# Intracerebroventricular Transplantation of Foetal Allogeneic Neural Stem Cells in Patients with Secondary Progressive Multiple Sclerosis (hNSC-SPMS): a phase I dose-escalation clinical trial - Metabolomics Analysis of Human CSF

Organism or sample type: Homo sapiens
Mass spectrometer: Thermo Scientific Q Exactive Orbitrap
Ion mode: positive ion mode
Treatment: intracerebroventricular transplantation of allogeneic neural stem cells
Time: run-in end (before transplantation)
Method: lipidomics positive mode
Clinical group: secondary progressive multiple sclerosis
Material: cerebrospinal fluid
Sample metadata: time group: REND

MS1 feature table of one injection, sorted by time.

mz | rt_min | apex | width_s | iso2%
419.0854 | 2.32 | 2.2e5 | 6 | -
475.1852 | 2.32 | 2.1e5 | 6 | -
433.0481 | 2.32 | 1.9e5 | 6 | -
627.1615 | 2.32 | 1.5e5 | 7 | -
526.1385 | 2.32 | 1.4e5 | 6 | -
419.3157 | 2.32 | 1.4e5 | 10 | -
433.0657 | 2.32 | 1.4e5 | 6 | -
433.0841 | 2.32 | 1.4e5 | 10 | -
450.1648 | 2.32 | 1.2e5 | 6 | -
599.1118 | 2.32 | 7.2e4 | 14 | -
449.0792 | 2.32 | 5.7e4 | 6 | -
695.0947 | 2.34 | 2.6e5 | 9 | -
561.0977 | 2.34 | 2.6e5 | 6 | -
507.1567 | 2.34 | 2.3e5 | 6 | -
491.1252 | 2.34 | 2.2e5 | 7 | -
415.3411 | 2.34 | 1.7e5 | 5 | -
655.1030 | 2.34 | 1.3e5 | 7 | -
697.0932 | 2.34 | 9.2e4 | 7 | -
361.0071 | 2.34 | 9.0e4 | 6 | -
580.0701 | 2.34 | 7.9e4 | 5 | -
610.1822 | 2.34 | 4.8e4 | 6 | -
436.2322 | 2.34 | 4.7e4 | 7 | -
243.0709 | 2.37 | 3.0e5 | 6 | -
628.6303 | 2.37 | 1.7e5 | 5 | -
371.2985 | 2.37 | 6.3e4 | 7 | -
226.0465 | 2.37 | 5.0e4 | 10 | -
655.1307 | 2.39 | 2.8e5 | 6 | 45
329.0354 | 2.39 | 5.6e4 | 6 | -
782.1893 | 2.41 | 1.4e5 | 5 | -
718.2080 | 2.43 | 6.5e4 | 5 | -
310.3103 | 2.45 | 1.8e5 | 10 | -
341.3052 | 2.45 | 1.5e5 | 11 | -
359.3151 | 2.45 | 9.0e4 | 9 | -
406.1381 | 2.45 | 3.8e4 | 28 | -
209.1281 | 2.45 | 3.7e4 | 12 | -
551.1651 | 2.49 | 3.1e5 | 6 | 34
597.2239 | 2.49 | 2.0e5 | 6 | -
597.1145 | 2.49 | 1.1e5 | 39 | -
589.1215 | 2.49 | 1.0e5 | 4 | -
655.1684 | 2.49 | 9.6e4 | 5 | -
508.1580 | 2.49 | 7.6e4 | 5 | -
247.0040 | 2.49 | 7.2e4 | 53 | -
329.0069 | 2.49 | 3.4e4 | 35 | -
475.0033 | 2.51 | 3.0e5 | 6 | -
658.2039 | 2.51 | 2.6e5 | 6 | 49
579.1961 | 2.51 | 2.5e5 | 5 | -
651.1019 | 2.51 | 2.0e5 | 6 | -
476.0029 | 2.51 | 1.6e5 | 6 | -
491.0349 | 2.51 | 1.6e5 | 6 | -
447.3467 | 2.51 | 1.6e5 | 9 | -
507.0662 | 2.51 | 1.4e5 | 6 | -
700.2522 | 2.51 | 1.4e5 | 6 | -
563.1646 | 2.51 | 8.8e4 | 9 | -
567.1241 | 2.51 | 8.6e4 | 6 | -
336.3259 | 2.51 | 5.4e4 | 18 | -
716.2282 | 2.53 | 2.9e5 | 8 | 49
436.3421 | 2.53 | 2.8e5 | 10 | -
891.2766 | 2.53 | 2.8e5 | 5 | 57
429.2401 | 2.53 | 2.1e5 | 10 | -
251.1278 | 2.53 | 1.3e5 | 15 | -
261.1483 | 2.53 | 1.2e5 | 9 | -
840.1561 | 2.53 | 9.7e4 | 10 | 54
492.4047 | 2.53 | 9.3e4 | 10 | -
639.1617 | 2.53 | 8.8e4 | 8 | -
477.0004 | 2.53 | 8.2e4 | 8 | -
454.2926 | 2.53 | 8.1e4 | 9 | -
653.1003 | 2.53 | 7.8e4 | 5 | -
581.1033 | 2.53 | 7.5e4 | 10 | -
464.3732 | 2.53 | 6.9e4 | 11 | -
495.2695 | 2.53 | 4.4e4 | 13 | -
190.0498 | 2.53 | 4.4e4 | 5 | -
262.9818 | 2.53 | 4.4e4 | 52 | -
438.3791 | 2.53 | 3.8e4 | 137 | -
651.1445 | 2.55 | 9.7e4 | 6 | -
259.1903 | 2.55 | 6.9e4 | 10 | -
772.2909 | 2.55 | 6.4e4 | 8 | -
508.1900 | 2.60 | 7.5e4 | 20 | -
337.0751 | 2.60 | 3.1e4 | 22 | -
895.2545 | 2.60 | 3.1e4 | 10 | -
634.1484 | 2.62 | 2.8e4 | 9 | -
729.1872 | 2.64 | 7.1e4 | 6 | -
312.3261 | 2.64 | 6.5e4 | 9 | -
521.1838 | 2.64 | 4.4e4 | 37 | -
360.3238 | 2.66 | 1.8e5 | 9 | -
669.1546 | 2.66 | 1.1e5 | 8 | 50
321.3154 | 2.66 | 9.8e4 | 8 | -
965.2965 | 2.66 | 9.2e4 | 5 | 93
924.2696 | 2.66 | 8.3e4 | 4 | -
595.1569 | 2.66 | 7.7e4 | 9 | -
670.2426 | 2.66 | 6.5e4 | 8 | -
671.2438 | 2.66 | 4.7e4 | 5 | -
396.3950 | 2.66 | 3.7e4 | 13 | -
577.1263 | 2.66 | 2.7e4 | 6 | -
212.1284 | 2.66 | 2.3e4 | 14 | -
781.1890 | 2.68 | 2.0e5 | 7 | 54
419.3157 | 2.68 | 1.8e5 | 10 | -
780.1904 | 2.68 | 1.1e5 | 9 | -
368.4252 | 2.68 | 5.4e4 | 19 | -
672.2177 | 2.68 | 4.1e4 | 30 | -
185.0857 | 2.68 | 3.6e4 | 12 | -
273.1674 | 2.68 | 3.3e4 | 48 | -
282.2793 | 2.68 | 3.2e4 | 128 | -
204.1597 | 2.68 | 2.8e4 | 47 | -
226.1439 | 2.68 | 2.3e4 | 21 | -
148.1334 | 2.68 | 2.1e4 | 39 | -
154.1200 | 2.68 | 2.0e4 | 10 | -
441.2972 | 2.70 | 3.4e4 | 8 | -
468.3898 | 2.70 | 3.0e4 | 128 | -
477.3690 | 2.70 | 2.7e4 | 7 | -
188.1283 | 2.70 | 2.3e4 | 44 | -
614.1642 | 2.75 | 4.6e4 | 12 | -
399.3469 | 2.75 | 2.7e4 | 46 | -
297.2427 | 2.75 | 2.3e4 | 33 | -
610.1845 | 2.75 | 2.1e4 | 51 | -
366.3734 | 2.77 | 1.3e5 | 12 | -
803.2068 | 2.77 | 5.7e4 | 9 | 61
433.3317 | 2.77 | 5.2e4 | 9 | -
760.5849 | 2.77 | 5.1e4 | 5 | -
745.1536 | 2.77 | 4.5e4 | 10 | 85
519.3438 | 2.77 | 2.9e4 | 44 | -
512.4162 | 2.77 | 2.0e4 | 21 | -
716.2293 | 2.81 | 2.7e5 | 7 | 47
757.2557 | 2.81 | 1.6e5 | 7 | 45
247.1666 | 2.81 | 3.6e4 | 61 | -
451.3447 | 2.81 | 1.7e4 | 8 | -
154.1230 | 2.81 | 1.7e4 | 8 | -
447.3471 | 2.83 | 2.2e5 | 9 | -
505.4004 | 2.83 | 7.8e4 | 9 | -
913.1976 | 2.83 | 6.7e4 | 7 | -
912.1972 | 2.83 | 6.7e4 | 9 | -
953.2239 | 2.83 | 6.6e4 | 7 | 77
473.2650 | 2.83 | 6.6e4 | 71 | -
340.3578 | 2.83 | 4.0e4 | 5 | -
469.3291 | 2.83 | 3.9e4 | 9 | -
459.2857 | 2.83 | 2.7e4 | 55 | -
598.2002 | 2.83 | 2.4e4 | 16 | -
685.1854 | 2.88 | 5.4e4 | 9 | -
425.3628 | 2.88 | 2.9e4 | 8 | -
323.0771 | 2.88 | 1.5e4 | 8 | -
563.0745 | 2.90 | 2.3e4 | 5 | -
966.2976 | 2.92 | 1.2e5 | 5 | 52
965.2969 | 2.92 | 1.2e5 | 7 | -
924.2703 | 2.92 | 8.8e4 | 5 | -
925.2707 | 2.92 | 8.3e4 | 5 | -
707.1692 | 2.92 | 4.0e4 | 5 | -
597.1350 | 2.92 | 3.4e4 | 8 | -
721.5070 | 2.94 | 2.2e5 | 8 | -
664.4573 | 2.94 | 9.0e4 | 8 | -
221.1236 | 2.96 | 1.9e5 | 70 | -
260.0568 | 2.96 | 3.1e4 | 63 | -
206.0277 | 2.96 | 2.2e4 | 31 | -
166.0516 | 2.96 | 1.9e4 | 21 | -
204.1139 | 2.99 | 1.2e5 | 48 | -
161.0660 | 2.99 | 1.2e5 | 43 | -
852.2297 | 2.99 | 6.4e4 | 7 | 62
893.2566 | 2.99 | 6.0e4 | 7 | -
758.5697 | 2.99 | 6.0e4 | 7 | -
179.0766 | 2.99 | 4.2e4 | 56 | -
221.0873 | 2.99 | 4.0e4 | 55 | -
227.1061 | 2.99 | 2.9e4 | 44 | -
242.1239 | 2.99 | 2.9e4 | 43 | -
167.0486 | 2.99 | 2.6e4 | 35 | -
325.0235 | 2.99 | 2.0e4 | 8 | -
207.1495 | 2.99 | 1.7e4 | 16 | -
260.0809 | 3.01 | 4.5e4 | 53 | -
394.3462 | 3.01 | 4.0e4 | 9 | -
241.0261 | 3.01 | 2.9e4 | 42 | -
226.1094 | 3.01 | 2.1e4 | 13 | -
176.9832 | 3.03 | 5.0e4 | 60 | -
279.1119 | 3.03 | 3.8e4 | 50 | -
222.0051 | 3.03 | 2.9e4 | 46 | -
186.0857 | 3.03 | 2.4e4 | 12 | -
180.9785 | 3.03 | 2.3e4 | 31 | -
265.1752 | 3.03 | 2.2e4 | 31 | -
172.9759 | 3.03 | 2.2e4 | 40 | -
345.1248 | 3.05 | 2.5e5 | 34 | -
760.5853 | 3.05 | 1.5e5 | 5 | -
140.9859 | 3.05 | 8.9e4 | 61 | -
326.0938 | 3.05 | 7.9e4 | 33 | 29
342.0715 | 3.05 | 7.0e4 | 33 | -
158.0490 | 3.05 | 5.2e4 | 48 | -
367.0704 | 3.05 | 5.0e4 | 37 | -
237.1011 | 3.05 | 5.0e4 | 63 | -
199.0756 | 3.05 | 4.0e4 | 59 | -
383.0477 | 3.05 | 3.9e4 | 52 | -
202.1290 | 3.05 | 3.5e4 | 52 | -
223.1213 | 3.05 | 3.2e4 | 51 | -
322.9902 | 3.05 | 3.0e4 | 30 | -
300.0243 | 3.05 | 2.2e4 | 8 | -
319.0178 | 3.05 | 2.1e4 | 18 | -
258.1016 | 3.05 | 2.0e4 | 20 | -
496.4214 | 3.05 | 1.9e4 | 5 | -
205.1106 | 3.07 | 1.7e5 | 47 | -
246.1372 | 3.07 | 1.5e5 | 81 | -
263.1343 | 3.07 | 8.9e4 | 56 | -
241.0361 | 3.07 | 6.2e4 | 52 | -
303.0778 | 3.07 | 6.1e4 | 33 | -
319.0555 | 3.07 | 5.2e4 | 37 | -
185.0859 | 3.07 | 4.6e4 | 35 | -
142.0351 | 3.07 | 4.3e4 | 51 | -
303.1141 | 3.07 | 3.4e4 | 34 | -
222.1241 | 3.07 | 2.9e4 | 40 | -
217.0751 | 3.07 | 2.5e4 | 30 | -
285.0666 | 3.07 | 2.3e4 | 20 | -
305.1104 | 3.07 | 2.1e4 | 14 | -
240.9866 | 3.07 | 1.9e4 | 8 | -
154.1229 | 3.07 | 1.8e4 | 8 | -
301.0449 | 3.09 | 5.0e4 | 38 | -
139.0867 | 3.09 | 1.6e4 | 10 | -
158.0128 | 3.12 | 6.4e4 | 55 | -
347.1216 | 3.12 | 6.2e4 | 37 | -
261.1205 | 3.12 | 4.6e4 | 53 | -
184.0570 | 3.12 | 3.5e4 | 42 | -
362.1044 | 3.12 | 3.2e4 | 34 | -
221.1600 | 3.12 | 3.2e4 | 42 | -
219.1443 | 3.12 | 2.6e4 | 37 | -
282.0136 | 3.12 | 2.0e4 | 12 | -
208.1335 | 3.12 | 1.9e4 | 27 | -
201.1600 | 3.12 | 1.6e4 | 16 | -
218.1066 | 3.14 | 1.1e5 | 50 | -
247.1141 | 3.14 | 6.8e4 | 43 | -
216.0910 | 3.14 | 4.0e4 | 52 | -
228.0829 | 3.14 | 3.2e4 | 40 | -
377.0799 | 3.14 | 2.4e4 | 34 | -
187.0566 | 3.14 | 2.3e4 | 23 | -
244.1909 | 3.14 | 1.6e4 | 10 | -
175.9855 | 3.16 | 2.4e4 | 48 | -
361.0775 | 3.16 | 2.4e4 | 26 | -
380.0730 | 3.16 | 2.2e4 | 23 | -
195.0543 | 3.16 | 2.1e4 | 34 | -
317.0224 | 3.16 | 2.0e4 | 18 | -
750.5586 | 3.18 | 1.2e5 | 8 | -
680.4806 | 3.18 | 8.4e4 | 9 | -
235.1220 | 3.18 | 6.0e4 | 47 | -
764.5747 | 3.18 | 5.3e4 | 7 | -
361.0417 | 3.18 | 3.7e4 | 34 | -
182.0223 | 3.18 | 2.6e4 | 39 | -
201.1086 | 3.18 | 2.3e4 | 30 | -
260.0919 | 3.18 | 1.9e4 | 9 | -
361.1023 | 3.20 | 1.4e5 | 39 | -
200.9968 | 3.20 | 9.3e4 | 60 | -
204.1166 | 3.20 | 5.1e4 | 20 | -
241.1227 | 3.20 | 3.9e4 | 48 | -
244.0608 | 3.20 | 3.8e4 | 48 | -
244.1146 | 3.20 | 3.2e4 | 47 | -
348.0991 | 3.20 | 2.3e4 | 23 | -
237.0646 | 3.20 | 1.8e4 | 17 | -
219.0303 | 3.22 | 1.8e5 | 57 | -
550.6291 | 3.22 | 1.4e5 | 9 | -
177.0436 | 3.22 | 1.2e5 | 56 | -
512.5043 | 3.22 | 8.6e4 | 8 | -
261.1551 | 3.22 | 7.0e4 | 48 | -
175.0644 | 3.22 | 6.2e4 | 48 | -
183.0617 | 3.22 | 5.4e4 | 53 | -
201.0973 | 3.22 | 4.5e4 | 47 | -
183.0101 | 3.22 | 3.5e4 | 56 | -
277.1689 | 3.22 | 3.3e4 | 46 | -
205.0673 | 3.22 | 2.7e4 | 34 | -
319.0919 | 3.22 | 2.4e4 | 25 | -
221.1347 | 3.22 | 2.3e4 | 26 | -
157.9747 | 3.22 | 2.2e4 | 43 | -
140.9959 | 3.22 | 2.0e4 | 26 | -
323.0772 | 3.22 | 2.0e4 | 13 | -
373.0800 | 3.22 | 1.8e4 | 14 | -
203.0880 | 3.25 | 1.5e5 | 43 | -
263.1454 | 3.25 | 1.2e5 | 44 | -
345.0997 | 3.25 | 5.1e4 | 37 | -
177.0800 | 3.25 | 4.8e4 | 46 | -
200.0960 | 3.25 | 4.4e4 | 44 | -
360.0441 | 3.25 | 2.6e4 | 21 | -
200.0233 | 3.25 | 2.2e4 | 34 | -
169.0974 | 3.25 | 1.8e4 | 31 | -
279.1482 | 3.27 | 1.9e5 | 51 | -
237.1376 | 3.27 | 6.2e4 | 44 | -
551.5035 | 3.27 | 4.0e4 | 7 | -
258.1381 | 3.27 | 2.9e4 | 40 | -
203.0341 | 3.27 | 2.8e4 | 35 | -
210.1491 | 3.27 | 1.8e4 | 12 | -
199.1443 | 3.29 | 1.8e4 | 21 | -
540.5356 | 3.31 | 1.0e5 | 8 | -
279.1845 | 3.31 | 4.3e4 | 47 | -
205.0859 | 3.31 | 4.0e4 | 137 | -
266.1449 | 3.31 | 3.3e4 | 42 | -
200.0345 | 3.31 | 2.6e4 | 38 | -
221.0989 | 3.31 | 2.3e4 | 40 | -
227.2006 | 3.31 | 2.2e4 | 86 | -
263.0918 | 3.33 | 4.9e4 | 46 | -
363.1567 | 3.33 | 4.1e4 | 60 | -
279.0876 | 3.33 | 2.1e4 | 16 | -
579.5350 | 3.36 | 8.8e4 | 7 | -
614.5720 | 3.36 | 7.7e4 | 8 | -
243.1191 | 3.36 | 4.7e4 | 46 | -
568.5666 | 3.38 | 6.3e4 | 8 | -
219.0655 | 3.38 | 4.5e4 | 48 | -
161.0145 | 3.38 | 2.5e4 | 43 | -
239.1262 | 3.38 | 2.1e4 | 31 | -
266.1717 | 3.38 | 2.0e4 | 17 | -
260.1536 | 3.40 | 7.2e4 | 48 | -
656.5826 | 3.40 | 4.6e4 | 5 | -
217.1114 | 3.40 | 3.2e4 | 42 | -
238.0612 | 3.40 | 2.6e4 | 48 | -
642.6035 | 3.42 | 7.7e4 | 7 | -
341.3053 | 3.42 | 4.1e4 | 73 | -
601.4872 | 3.42 | 3.6e4 | 33 | -
597.0108 | 3.42 | 2.8e4 | 69 | -
261.1307 | 3.42 | 2.4e4 | 61 | -
297.2428 | 3.42 | 2.1e4 | 13 | -
647.4590 | 3.44 | 1.2e5 | 7 | -
607.5660 | 3.44 | 7.1e4 | 7 | -
203.0933 | 3.44 | 2.7e4 | 34 | -
208.1335 | 3.44 | 2.0e4 | 9 | -
496.3403 | 3.44 | 2.0e4 | 37 | -
239.1009 | 3.44 | 1.9e4 | 20 | -
1056.2966 | 3.46 | 4.7e4 | 9 | -
1054.2975 | 3.46 | 3.7e4 | 7 | -
738.5918 | 3.46 | 3.7e4 | 20 | -
279.1232 | 3.46 | 2.9e4 | 40 | -
457.1536 | 3.46 | 2.6e4 | 39 | -
1129.3174 | 3.49 | 6.7e4 | 5 | -
464.9527 | 3.49 | 5.9e4 | 42 | -
1128.3159 | 3.49 | 5.6e4 | 5 | -
612.9849 | 3.49 | 4.0e4 | 35 | -
316.9205 | 3.49 | 2.9e4 | 37 | -
382.9495 | 3.49 | 2.6e4 | 43 | -
351.0017 | 3.49 | 2.4e4 | 31 | -
236.0727 | 3.49 | 2.1e4 | 29 | -
282.1225 | 3.49 | 1.9e4 | 12 | -
180.0454 | 3.49 | 1.9e4 | 42 | -
210.1490 | 3.49 | 1.7e4 | 8 | -
268.9985 | 3.51 | 2.0e5 | 60 | -
284.9725 | 3.51 | 1.8e5 | 52 | -
660.6141 | 3.51 | 1.4e5 | 17 | 16
300.9464 | 3.51 | 8.5e4 | 46 | -
448.9787 | 3.51 | 8.1e4 | 43 | -
530.9820 | 3.51 | 7.7e4 | 42 | -
1204.3344 | 3.51 | 5.4e4 | 8 | -
203.0628 | 3.51 | 2.5e4 | 37 | -
259.0968 | 3.51 | 2.2e4 | 42 | -
710.9619 | 3.51 | 2.0e4 | 16 | -
176.0233 | 3.51 | 2.0e4 | 25 | -
239.0757 | 3.51 | 2.0e4 | 20 | -
156.0422 | 3.53 | 2.6e4 | 23 | -
531.2724 | 3.53 | 2.5e4 | 63 | -
423.2143 | 3.55 | 9.7e4 | 92 | -
727.6817 | 3.55 | 8.1e4 | 21 | -
471.2144 | 3.55 | 4.1e4 | 69 | -
685.6359 | 3.55 | 3.3e4 | 17 | -
249.2538 | 3.55 | 2.0e4 | 18 | -
433.0049 | 3.57 | 6.5e4 | 43 | -
515.0081 | 3.57 | 6.0e4 | 44 | -
546.9559 | 3.57 | 5.7e4 | 35 | -
202.9694 | 3.57 | 5.7e4 | 52 | -
382.1708 | 3.57 | 4.0e4 | 65 | -
218.9434 | 3.57 | 3.7e4 | 50 | -
562.9295 | 3.57 | 3.4e4 | 44 | -
266.1198 | 3.57 | 3.0e4 | 39 | -
699.6499 | 3.57 | 2.5e4 | 5 | -
674.6298 | 3.59 | 4.8e4 | 17 | -
782.7228 | 3.62 | 6.5e4 | 7 | -
768.7068 | 3.62 | 6.4e4 | 9 | -
804.7108 | 3.62 | 5.6e4 | 18 | 46
174.1126 | 3.62 | 2.1e4 | 12 | -
633.1915 | 3.62 | 1.8e4 | 20 | -
204.1596 | 3.62 | 1.7e4 | 27 | -
171.1380 | 3.64 | 3.6e4 | 29 | -
594.1581 | 3.64 | 2.5e4 | 50 | -
391.0914 | 3.64 | 2.1e4 | 42 | -
214.1439 | 3.64 | 2.0e4 | 29 | -
354.2850 | 3.66 | 1.7e5 | 20 | -
769.6737 | 3.66 | 1.5e5 | 16 | 26
796.7384 | 3.66 | 9.9e4 | 7 | -
171.1492 | 3.66 | 9.4e4 | 16 | -
810.7541 | 3.66 | 7.4e4 | 7 | -
225.1962 | 3.66 | 6.2e4 | 109 | -
420.3320 | 3.66 | 4.9e4 | 25 | -
822.7544 | 3.66 | 3.9e4 | 12 | -
271.2268 | 3.66 | 3.4e4 | 87 | -
148.1332 | 3.66 | 3.1e4 | 26 | -
261.1485 | 3.66 | 2.9e4 | 89 | -
206.1752 | 3.66 | 2.7e4 | 21 | -
279.2319 | 3.66 | 2.3e4 | 65 | -
493.4085 | 3.66 | 2.2e4 | 8 | -
764.1779 | 3.66 | 2.1e4 | 47 | -
299.2581 | 3.66 | 2.0e4 | 23 | -
447.0996 | 3.66 | 2.0e4 | 26 | -
285.2424 | 3.66 | 2.0e4 | 18 | -
372.3192 | 3.66 | 1.8e4 | 16 | -
134.1177 | 3.66 | 1.6e4 | 14 | -
441.2249 | 3.68 | 2.0e5 | 73 | -
381.1673 | 3.68 | 1.6e5 | 65 | -
824.7697 | 3.68 | 1.3e5 | 7 | -
489.2250 | 3.68 | 1.1e5 | 64 | -
399.3468 | 3.68 | 6.0e4 | 30 | -
850.7849 | 3.68 | 4.3e4 | 10 | -
366.9757 | 3.68 | 4.0e4 | 39 | -
312.3261 | 3.68 | 3.3e4 | 94 | -
136.9402 | 3.68 | 2.9e4 | 44 | -
424.2176 | 3.68 | 2.7e4 | 64 | -
694.9879 | 3.68 | 2.5e4 | 23 | -
342.3369 | 3.68 | 2.3e4 | 13 | -
